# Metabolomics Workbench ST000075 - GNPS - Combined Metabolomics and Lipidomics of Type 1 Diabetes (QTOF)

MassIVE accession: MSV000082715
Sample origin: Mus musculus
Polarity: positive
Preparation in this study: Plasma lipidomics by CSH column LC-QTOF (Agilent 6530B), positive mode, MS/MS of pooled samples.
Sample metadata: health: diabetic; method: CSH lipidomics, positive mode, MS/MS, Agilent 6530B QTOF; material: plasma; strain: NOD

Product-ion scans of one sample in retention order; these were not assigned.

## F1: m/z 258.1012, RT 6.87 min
strong (>30%): 93.055 94.059 178.794
medium (5-30%): 82.036 106.060 107.944 131.066 133.868 169.004 206.930

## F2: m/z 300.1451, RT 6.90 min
strong (>30%): 92.983 93.059 106.064 118.996 300.148
medium (5-30%): 87.048 93.011 93.104 105.915 108.974 119.038 119.100 141.989 153.956 199.113 224.070 274.302 296.693

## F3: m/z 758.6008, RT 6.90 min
strong (>30%): 429.075 617.577
medium (5-30%): 57.075 84.904 143.940 207.030 281.055 281.262 328.787 342.913 355.082 427.411 456.391 485.187 495.668 503.088 517.371 581.904 587.319 604.171 618.572 658.466 674.462 702.651
weak (<5%): 400.467 436.209 707.494

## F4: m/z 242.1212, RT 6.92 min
strong (>30%): 80.052 93.060 106.065 111.076
medium (5-30%): 40.944 41.040 84.955 93.116 105.042 106.089 123.940 150.099 158.106 196.135 219.781

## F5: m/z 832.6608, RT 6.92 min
strong (>30%): 832.660
medium (5-30%): 59.961 132.020 182.853 185.965 208.860 305.831 308.277 312.771 346.700 375.867 393.351 399.342 415.895 419.708 530.872 552.751 581.315 601.598 804.063 811.556 820.350 827.143
weak (<5%): 66.969 68.937 225.741 254.862 420.918 616.417 630.328 697.090 811.851

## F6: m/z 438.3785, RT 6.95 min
strong (>30%): 45.035 89.061 380.765
medium (5-30%): 45.072 83.012 163.185 186.064 241.187 308.841 421.215
weak (<5%): 41.940 50.008 56.948 77.112 93.887

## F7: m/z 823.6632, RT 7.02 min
strong (>30%): 461.514 764.597
medium (5-30%): 64.054 71.072 72.019 121.107 149.106 204.220 212.185 242.033 287.140 300.132 315.203 317.369 328.654 344.020 393.199 423.228 450.139 478.430 544.530 555.299 563.628 565.436 626.117 640.580 692.836 696.211 705.380 710.746 723.790 764.696 783.797

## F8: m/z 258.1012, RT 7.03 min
strong (>30%): 106.069 115.003 133.013
medium (5-30%): 74.062 93.057 94.043 106.101 113.134 115.035 150.040 161.050 182.047 190.131 201.056 205.232

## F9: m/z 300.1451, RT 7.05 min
strong (>30%): 106.066 300.147
medium (5-30%): 79.054 80.048 108.980 132.070 134.995 137.002 165.089 165.112 208.047 236.088 282.133
weak (<5%): 144.112 160.911 219.952 238.729 240.873 245.900 274.700

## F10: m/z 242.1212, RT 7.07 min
strong (>30%): 56.048 106.063
medium (5-30%): 40.999 58.890 107.066 107.094 108.056 110.871 222.130
weak (<5%): 106.134 171.199 178.022 197.867 223.742

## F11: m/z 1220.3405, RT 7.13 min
strong (>30%): 281.042 355.070 371.099
medium (5-30%): 150.837 175.893 207.024 221.079 295.098 326.962 355.237 356.066 372.107 429.089 430.079 445.113 503.102 503.163 567.493 1143.217
weak (<5%): 82.016 157.073 297.074 341.011 355.178 446.125 511.302 566.778 627.748 631.367 660.517 751.289 846.490 985.581 1018.545 1066.390 1169.255

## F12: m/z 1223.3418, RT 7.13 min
strong (>30%): 221.084 268.004 281.052 341.015 356.074 357.070 371.091 373.108 429.084 430.092 431.087 446.125 447.125 448.113 503.106 504.110 505.116 1188.297
medium (5-30%): 95.922 219.158 223.051 283.051 297.105 355.070 355.991 361.005 422.262 445.115 489.068 505.488 515.004 653.143 727.146 817.189 1042.497 1197.219

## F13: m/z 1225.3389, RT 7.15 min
strong (>30%): 281.039 357.074 371.102 429.087 431.083 445.125 446.115 448.103
medium (5-30%): 113.868 267.014 268.002 298.114 300.988 344.024 355.061 356.067 356.306 358.080 371.164 372.102 373.096 433.467 447.374 451.542 503.110 506.120 519.152 523.556 653.158 715.976 858.677 875.557 879.639 894.231 1168.358
weak (<5%): 374.956

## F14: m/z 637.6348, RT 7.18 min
strong (>30%): 89.063 310.306 327.338 593.587
medium (5-30%): 45.045 45.064 89.107 95.084 281.291 309.329 410.298 525.164 593.680 594.609
weak (<5%): 66.092 103.950 133.084 146.106 173.991 220.242 235.942 291.340 344.660 345.991 385.997 418.799 452.017 484.339 492.195 515.258 569.622 602.764 612.885

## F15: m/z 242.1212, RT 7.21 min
strong (>30%): 93.056 106.064
medium (5-30%): 93.087 178.064 233.090
weak (<5%): 54.072 81.989 106.098 137.037 146.882 183.855 220.967 224.267

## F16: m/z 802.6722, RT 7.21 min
strong (>30%): 184.066 320.984
medium (5-30%): 321.150 328.183 384.756 490.743 529.541 550.933 741.558 794.591
weak (<5%): 40.992 84.020 114.003 144.894 163.964 196.834 202.254 250.170 280.866 321.290 442.228 484.541 496.321 538.781 630.313 643.898 661.182 782.159 787.598 802.661

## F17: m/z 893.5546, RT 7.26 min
strong (>30%): 491.280 539.254 615.254 893.552
medium (5-30%): 173.960 283.261 299.117 348.802 378.387 380.441 404.420 423.124 440.900 444.344 467.002 477.763 504.123 510.254 540.288 544.923 565.599 610.424 613.326 618.622 635.197 676.781 688.863 812.161 819.560 835.657 852.711 867.264
weak (<5%): 101.140 356.902 406.802 520.487

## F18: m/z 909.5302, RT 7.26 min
strong (>30%): 909.539
medium (5-30%): 227.097 272.868 428.827 433.063 622.578 636.790 669.049 848.924 851.633
weak (<5%): 50.053 85.100 117.034 147.986 176.966 250.752 260.883 272.723 279.014 292.114 309.296 326.285 347.727 377.997 418.905 443.927 453.802 456.204 511.588 556.226 607.465 615.718 698.971 722.353 798.920 851.939

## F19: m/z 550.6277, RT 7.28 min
strong (>30%): 316.928 550.626
medium (5-30%): 45.033 75.953 131.895 147.050 158.126 161.830 218.078 229.177 261.823 282.304 282.709 317.000 348.950 369.834 454.939 457.543 476.233 488.699 545.228
weak (<5%): 74.068

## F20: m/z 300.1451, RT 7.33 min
strong (>30%): 93.059 106.066
medium (5-30%): 43.021 45.031 57.074 98.064 192.934
weak (<5%): 77.042 78.039 98.100 145.877 162.072 197.996 227.227 229.139 236.096 279.704 279.749 281.214 289.929

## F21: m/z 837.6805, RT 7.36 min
strong (>30%): 654.625 778.617 837.689
medium (5-30%): 140.068 163.042 209.089 277.327 714.148 753.337 779.359 779.503 779.862 781.851
weak (<5%): 46.930 70.035 223.195 245.810 257.270 291.321 305.138 450.249 514.957 529.066 561.277 568.006 616.545 671.934 682.532 686.831 720.132 738.732 749.624 779.941

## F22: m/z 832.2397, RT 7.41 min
strong (>30%): 221.086 281.051 355.074
medium (5-30%): 89.059 147.067 295.100 324.979 339.137 355.159 356.074 415.025 429.079 472.677 577.123
weak (<5%): 207.043 225.077 281.100 325.028 341.019 355.320 383.958 414.955 417.026 424.923 430.088 477.249 484.353 503.118 522.402 522.625 573.261 603.688 615.590 786.884 814.946 821.847

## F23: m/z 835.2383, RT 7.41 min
strong (>30%): 73.047 207.024 281.042 282.048 342.012 355.077 356.068 357.079 358.069
medium (5-30%): 57.071 148.063 184.073 208.037 216.920 216.952 222.097 249.790 267.989 270.002 296.154 342.070 343.017 369.112 401.000 402.965 404.999 415.924 429.090 432.090 492.049 503.113 504.103 505.084 524.850 750.647 826.580

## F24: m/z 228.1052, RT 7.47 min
strong (>30%): 92.052 106.067
medium (5-30%): 41.041 79.059 93.063 186.052
weak (<5%): 133.125

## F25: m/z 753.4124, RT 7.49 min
strong (>30%): 709.381 712.378
medium (5-30%): 137.079 390.791 710.369 711.388 713.165 753.419
weak (<5%): 154.144 263.834 310.857 316.346 349.282 371.315 379.170 392.688 399.895 478.115 495.515 506.065 507.242 542.147 542.511 547.551 581.861 591.782 643.097 668.276 677.185 690.594 696.327 712.599 713.639 713.703 717.483 724.660

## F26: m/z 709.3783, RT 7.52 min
strong (>30%): 709.382
medium (5-30%): 42.922 167.931 210.115 264.228 277.221 285.698 388.262 408.873 454.792 608.864
weak (<5%): 175.091 210.915 247.122 254.028 305.047 318.998 381.927 382.792 390.677 519.349 572.823 589.522 620.417 670.284 688.473 695.545

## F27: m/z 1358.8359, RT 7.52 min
strong (>30%): 175.124 226.967 487.366 711.380
medium (5-30%): 95.094 117.134 130.131 130.169 158.010 175.167 194.088 194.873 250.843 277.987 293.363 339.264 434.208 458.920 464.090 514.451 593.279 616.870 709.401 710.348 710.451 712.375 712.922 714.195 735.271 772.935 894.213 937.198 1019.024 1047.197 1122.751 1192.586

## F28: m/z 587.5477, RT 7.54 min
strong (>30%): 43.028 65.939 82.946 152.123 157.183 261.326 272.251 315.155 355.258 361.901 377.808 391.699 430.958 441.217 497.922 501.710 516.784 518.183 539.875 566.298

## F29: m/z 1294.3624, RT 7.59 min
strong (>30%): 355.071 371.100 429.084
medium (5-30%): 221.087 222.089 281.048 295.103 341.014 356.072 372.100 417.507 430.090 430.721 445.128 503.102 504.111 577.119 1168.988
weak (<5%): 295.994 334.109 355.222 356.892 414.109 446.394 558.817 574.814 584.588 783.857 876.737 888.058 944.737 975.563 1022.539 1037.820 1114.787 1168.592

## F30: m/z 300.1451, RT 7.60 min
strong (>30%): 106.067
medium (5-30%): 55.058 77.037 90.974 108.976 134.043 208.064 282.102 300.146
weak (<5%): 109.029 138.001 140.148 146.036 149.085 174.924 198.919 208.113 221.968

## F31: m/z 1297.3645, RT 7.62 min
strong (>30%): 282.047 355.068 357.064 373.095 429.084 430.083 503.088 505.102
medium (5-30%): 73.046 96.874 148.064 208.151 209.027 221.086 224.064 268.990 281.044 283.070 295.104 341.020 342.014 356.071 369.118 371.103 371.155 372.094 413.877 431.081 445.116 447.100 448.276 487.064 504.107 519.129 528.484 578.125

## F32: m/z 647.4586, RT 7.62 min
strong (>30%): 647.453
medium (5-30%): 377.014 426.993 441.287 441.324 500.583 591.388 643.453
weak (<5%): 48.897 54.895 106.068 228.788 239.967 244.254 244.722 257.971 336.245 344.799 358.751 379.842 409.971 429.005 434.963 489.244 515.689 524.284 549.258 560.407 575.836 584.247 601.323 626.340 635.371 639.010

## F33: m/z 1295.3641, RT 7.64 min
strong (>30%): 355.059 429.079 430.082 445.118 463.156 503.109
medium (5-30%): 140.061 221.077 266.988 289.089 297.086 341.031 356.069 371.100 383.183 431.698 446.117 472.404 578.323 661.521 767.124 886.056 917.584 1121.669 1138.331 1158.313
weak (<5%): 133.032 274.083 355.235 371.143 557.188 718.313 856.371 1022.238 1073.404 1073.473

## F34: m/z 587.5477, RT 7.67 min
strong (>30%): 587.553
medium (5-30%): 148.029 148.070 152.188 168.926 189.028 215.892 354.833 361.835 369.259 408.235 483.948 582.072
weak (<5%): 54.001 82.097 151.041 189.862 210.940 256.000 297.718 350.841 368.950 392.450 442.796

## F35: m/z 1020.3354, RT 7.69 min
strong (>30%): 345.117 791.987
medium (5-30%): 135.062 176.187 207.036 209.090 221.088 281.065 283.101 343.062 345.183 347.257 407.128 480.114 494.881 557.487 559.740 792.248 819.420 841.960 846.185 880.282
weak (<5%): 59.890 84.002 105.914 238.969 253.241 284.314 302.365 351.078 417.111 417.425 587.899 605.979 866.503 880.406

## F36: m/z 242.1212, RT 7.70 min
strong (>30%): 106.066
medium (5-30%): 93.058 93.080 235.114 240.240 242.122
weak (<5%): 47.075 212.210 230.189

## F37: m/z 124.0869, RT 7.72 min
strong (>30%): 42.035 83.060
medium (5-30%): 42.263 43.134 45.722 53.097 53.185 122.261

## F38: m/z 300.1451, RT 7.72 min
strong (>30%): 106.065
medium (5-30%): 46.996 90.961 93.053 106.099 282.120
weak (<5%): 50.955 63.933 169.789 210.181 227.842 236.027 282.178

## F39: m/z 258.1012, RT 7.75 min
strong (>30%): 84.059 93.057 106.060 108.078
medium (5-30%): 52.984 71.883 78.035 84.093 133.016 142.069 159.015 166.171 180.977 182.832 193.145 199.150 202.794

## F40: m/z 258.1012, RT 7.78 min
strong (>30%): 106.068
medium (5-30%): 68.905 76.987 78.033 93.059 107.061 133.008
weak (<5%): 194.841
